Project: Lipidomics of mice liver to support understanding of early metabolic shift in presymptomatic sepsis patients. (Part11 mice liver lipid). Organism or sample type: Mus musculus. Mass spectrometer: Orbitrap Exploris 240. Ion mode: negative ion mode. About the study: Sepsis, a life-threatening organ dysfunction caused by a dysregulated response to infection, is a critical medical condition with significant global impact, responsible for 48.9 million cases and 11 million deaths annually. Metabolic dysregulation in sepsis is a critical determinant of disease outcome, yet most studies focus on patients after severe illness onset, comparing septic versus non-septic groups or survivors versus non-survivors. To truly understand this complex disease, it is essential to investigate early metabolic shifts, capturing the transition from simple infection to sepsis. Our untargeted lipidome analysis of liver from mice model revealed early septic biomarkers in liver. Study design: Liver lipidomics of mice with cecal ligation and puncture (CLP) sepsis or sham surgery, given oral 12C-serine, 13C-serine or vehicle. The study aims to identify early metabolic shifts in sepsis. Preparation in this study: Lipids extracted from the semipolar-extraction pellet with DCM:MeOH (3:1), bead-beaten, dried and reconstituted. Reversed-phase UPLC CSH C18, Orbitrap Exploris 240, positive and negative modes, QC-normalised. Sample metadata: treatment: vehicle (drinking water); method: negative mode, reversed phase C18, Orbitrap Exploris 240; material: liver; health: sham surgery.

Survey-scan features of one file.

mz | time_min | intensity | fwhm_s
339.056 | 0.75 | 2.6e5 | 3
398.943 | 0.75 | 2.5e5 | 4
338.984 | 0.75 | 2.2e5 | 3
381.950 | 0.75 | 2.1e5 | 3
418.894 | 0.75 | 2.0e5 | 19
456.991 | 0.75 | 1.8e5 | 3
381.987 | 0.75 | 1.6e5 | 5
227.493 | 0.75 | 1.3e5 | 6
654.807 | 0.75 | 1.3e5 | 6
404.150 | 0.75 | 1.1e5 | 3
451.969 | 0.75 | 1.1e5 | 3
576.040 | 0.75 | 8.3e4 | 3
641.298 | 0.75 | 8.3e4 | 4
240.059 | 0.76 | 5.4e5 | 3
371.040 | 0.76 | 4.9e5 | 4
423.936 | 0.76 | 4.7e5 | 4
241.057 | 0.76 | 4.4e5 | 3
396.959 | 0.76 | 3.8e5 | 5
201.071 | 0.76 | 2.7e5 | 4
368.006 | 0.76 | 2.7e5 | 5
397.945 | 0.76 | 2.6e5 | 3
530.042 | 0.76 | 2.6e5 | 3
203.074 | 0.76 | 2.5e5 | 4
398.038 | 0.76 | 2.4e5 | 4
225.008 | 0.76 | 2.4e5 | 4
549.090 | 0.76 | 2.4e5 | 5
382.949 | 0.76 | 2.3e5 | 3
353.013 | 0.76 | 1.9e5 | 3
377.947 | 0.76 | 1.8e5 | 5
328.956 | 0.76 | 1.8e5 | 5
369.080 | 0.76 | 1.7e5 | 5
447.058 | 0.76 | 1.6e5 | 4
378.858 | 0.76 | 1.6e5 | 5
378.951 | 0.76 | 1.5e5 | 4
359.021 | 0.76 | 1.5e5 | 4
361.929 | 0.76 | 1.2e5 | 5
500.919 | 0.76 | 1.2e5 | 4
616.840 | 0.76 | 1.2e5 | 9
554.869 | 0.76 | 1.2e5 | 20
308.907 | 0.76 | 1.1e5 | 9
